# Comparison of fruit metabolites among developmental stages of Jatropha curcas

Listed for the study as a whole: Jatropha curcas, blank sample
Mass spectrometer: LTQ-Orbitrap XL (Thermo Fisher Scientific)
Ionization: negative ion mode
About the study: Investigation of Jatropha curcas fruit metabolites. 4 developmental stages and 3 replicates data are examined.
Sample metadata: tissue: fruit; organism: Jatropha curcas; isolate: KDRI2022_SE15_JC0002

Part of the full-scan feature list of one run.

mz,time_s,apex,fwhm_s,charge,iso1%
967.569,1175,7.6e5,10,1,18
474.024,1175,5.6e5,14,2,48
467.035,1175,5.3e5,16,2,53
1118.099,1175,3.8e5,13,2,97
1145.070,1175,2.9e5,11,1,62
664.028,1175,2.3e5,18,2,71
1212.635,1175,1.6e5,8,2,168
1283.649,1175,1.4e5,8,2,152
1040.592,1175,1.2e5,19,-,-
577.046,1175,1.1e5,11,2,63
1110.141,1175,1.1e5,10,-,-
554.029,1175,1.1e5,11,-,-
433.207,1176,7.2e5,8,1,20
1109.054,1176,5.3e5,11,-,-
572.032,1176,2.7e5,13,2,48
561.033,1176,1.6e5,8,2,48
1316.177,1176,1.5e5,11,1,66
491.139,1176,1.2e5,8,-,-
593.015,1176,1.2e5,14,2,66
568.070,1180,5.6e5,21,1,24
697.210,1180,4.8e5,21,1,33
1040.089,1180,2.9e5,21,1,19
1145.114,1180,1.3e5,15,1,50
395.110,1180,1.3e5,15,-,-
384.078,1180,1.2e5,15,-,-
557.023,1180,1.0e5,7,-,-
440.927,1181,2.5e5,13,1,21
344.988,1181,2.5e5,12,1,13
497.259,1181,2.0e5,8,-,-
528.165,1181,2.0e5,16,1,23
438.930,1181,1.9e5,12,-,-
1047.085,1181,1.5e5,16,2,80
399.025,1181,1.3e5,15,-,-
1448.787,1181,1.2e5,13,-,-
563.048,1183,9.1e5,12,2,58
1127.605,1183,2.4e5,10,-,-
317.040,1183,2.4e5,10,2,37
730.285,1183,1.3e5,8,1,31
601.144,1183,1.0e5,8,-,-
417.153,1183,1.0e5,7,-,-
661.048,1185,7.1e5,10,2,56
335.134,1185,3.1e5,8,-,-
381.176,1185,2.8e5,8,-,-
652.043,1185,2.2e5,7,2,58
304.112,1185,1.2e5,20,-,-
585.217,1185,1.1e5,7,-,-
579.061,1185,1.1e5,8,-,-
684.051,1185,9.9e4,8,2,93
1049.073,1185,9.8e4,7,-,-
1147.072,1186,4.0e5,10,1,52
573.032,1186,3.3e5,8,2,51
599.066,1186,2.8e5,13,1,26
287.019,1186,2.0e5,6,-,-
1323.104,1186,1.9e5,8,1,52
374.999,1188,6.8e5,10,1,16
331.009,1188,6.5e5,10,1,13
505.097,1188,3.7e5,8,1,28
875.202,1188,2.0e5,8,1,41
983.098,1190,5.5e5,10,1,51
965.088,1190,2.9e5,10,1,61
159.066,1190,2.3e5,13,-,-
388.968,1190,1.6e5,9,-,-
183.037,1191,1.5e5,9,-,-
183.022,1191,1.5e5,8,-,-
183.036,1191,1.4e5,12,-,-
797.425,1191,1.1e5,11,-,-
747.176,1193,5.7e5,8,1,44
140.011,1193,5.1e5,11,-,-
124.016,1193,5.0e5,11,-,-
168.006,1193,4.7e5,11,-,-
219.006,1193,3.7e5,12,1,13
139.004,1193,3.6e5,11,-,-
799.134,1193,1.6e5,8,1,35
136.988,1193,1.3e5,11,-,-
1013.356,1193,1.3e5,12,1,47
406.992,1193,1.2e5,11,-,-
1476.394,1193,9.9e4,6,-,-
1013.255,1194,6.9e5,8,1,52
1283.110,1194,5.5e5,9,1,52
183.026,1194,4.7e5,9,-,-
912.248,1194,2.6e5,9,1,41
563.153,1194,2.2e5,9,-,-
183.025,1194,2.0e5,12,-,-
183.023,1194,1.9e5,11,-,-
111.009,1194,1.6e5,12,-,-
127.004,1194,1.5e5,8,-,-
641.051,1196,4.1e5,12,2,71
798.217,1196,3.9e5,19,-,-
633.145,1196,2.9e5,11,1,33
183.035,1196,2.3e5,9,1,19
1167.281,1196,2.2e5,8,1,51
1401.188,1196,1.1e5,19,1,99
593.150,1197,5.0e5,9,1,27
133.014,1197,2.6e5,40,-,-
899.223,1197,2.5e5,12,1,54
769.197,1197,1.8e5,8,1,36
723.191,1197,1.8e5,8,1,32
777.187,1197,1.7e5,8,1,36
393.046,1199,3.5e5,9,2,34
329.066,1199,3.2e5,18,1,20
566.043,1199,2.7e5,9,2,54
1053.250,1199,2.6e5,8,1,46
315.072,1199,2.2e5,8,-,-
167.035,1199,1.9e5,14,-,-
387.165,1199,1.8e5,11,-,-
1207.276,1199,1.6e5,6,1,82
485.085,1199,1.5e5,13,-,-
194.988,1199,1.4e5,35,-,-
495.113,1200,3.6e5,12,1,22
337.150,1200,2.2e5,8,-,-
639.111,1200,1.9e5,8,1,34
665.062,1200,1.9e5,11,1,22
603.118,1200,1.8e5,6,-,-
952.242,1200,1.6e5,8,-,-
865.197,1200,1.4e5,13,1,44
357.214,1200,9.9e4,9,-,-
511.238,1202,1.9e5,10,-,-
799.220,1202,1.7e5,16,-,-
669.077,1202,1.7e5,18,1,43
647.088,1202,1.2e5,9,1,28
1001.109,1203,2.6e5,13,1,67
639.155,1203,2.3e5,10,1,30
523.202,1203,2.1e5,7,-,-
671.145,1203,1.3e5,8,-,-
335.077,1203,1.1e5,8,-,-
207.059,1205,8.0e5,33,-,-
1163.067,1205,3.5e5,11,1,48
625.139,1205,2.9e5,8,-,-
645.053,1205,1.6e5,11,2,58
960.077,1205,1.5e5,20,2,88
1291.115,1205,1.1e5,9,1,72
1067.081,1205,9.9e4,9,-,-
509.223,1207,2.8e5,12,1,24
601.233,1207,2.5e5,9,-,-
438.931,1207,1.7e5,32,-,-
173.045,1207,1.6e5,12,-,-
581.030,1207,1.3e5,18,-,-
585.017,1207,1.1e5,20,2,79
425.072,1209,5.2e5,9,1,19
987.093,1209,4.1e5,22,1,47
1318.192,1209,1.3e5,24,1,75
647.051,1209,1.3e5,11,2,62
453.037,1209,1.2e5,14,2,52
1005.059,1209,1.2e5,21,1,43
484.038,1211,7.6e5,21,2,53
777.085,1211,1.8e5,17,2,100
165.019,1211,1.7e5,11,-,-
539.212,1211,1.7e5,7,-,-
257.139,1211,1.4e5,9,-,-
916.177,1211,1.3e5,9,1,44
559.036,1211,1.2e5,24,-,-
969.584,1211,1.1e5,14,-,-
700.237,1211,1.1e5,7,-,-
933.061,1212,5.8e5,21,1,52
476.035,1212,2.5e5,21,-,-
741.129,1212,1.8e5,11,-,-
365.181,1212,1.6e5,7,-,-
1135.074,1212,1.1e5,13,1,64
1137.088,1214,9.8e5,13,1,52
568.040,1214,3.9e5,15,2,56
883.065,1214,1.6e5,15,2,65
1053.086,1214,1.3e5,18,2,116
571.071,1214,1.1e5,30,-,-
801.078,1216,4.9e5,18,1,42
379.160,1216,3.4e5,7,-,-
407.025,1216,1.6e5,23,2,49
300.998,1216,1.4e5,28,-,-
816.060,1218,4.1e5,36,-,-
1047.085,1218,3.1e5,20,2,110
403.160,1218,2.0e5,7,-,-
400.035,1218,1.7e5,15,2,26
1131.088,1218,1.5e5,11,2,107
569.186,1218,1.4e5,7,-,-
283.085,1218,1.3e5,7,-,-
442.925,1218,1.2e5,30,-,-
783.067,1218,1.2e5,22,1,44
1448.788,1218,1.0e5,28,1,104
577.134,1218,9.9e4,13,-,-
466.529,1220,5.1e5,27,2,45
1038.080,1220,3.3e5,15,2,84
660.397,1220,1.5e5,61,-,-
961.066,1220,1.3e5,11,2,87
511.238,1220,1.3e5,9,-,-
166.998,1220,1.3e5,22,-,-
571.024,1220,9.9e4,11,-,-
831.088,1222,9.5e5,14,1,39
1125.590,1222,5.1e5,11,1,38
580.029,1222,2.8e5,11,2,47
672.025,1222,2.6e5,13,2,59
736.595,1222,2.1e5,13,2,68
1116.083,1222,2.1e5,7,2,120
452.030,1222,2.1e5,25,2,75
617.113,1222,2.0e5,14,-,-
1164.166,1222,1.8e5,21,1,55
663.019,1222,1.5e5,13,2,53
970.065,1222,1.4e5,13,2,159
1035.025,1222,1.4e5,23,1,60
797.046,1224,6.0e5,35,1,31
1114.086,1224,2.0e5,9,2,111
576.037,1224,1.2e5,12,1,45
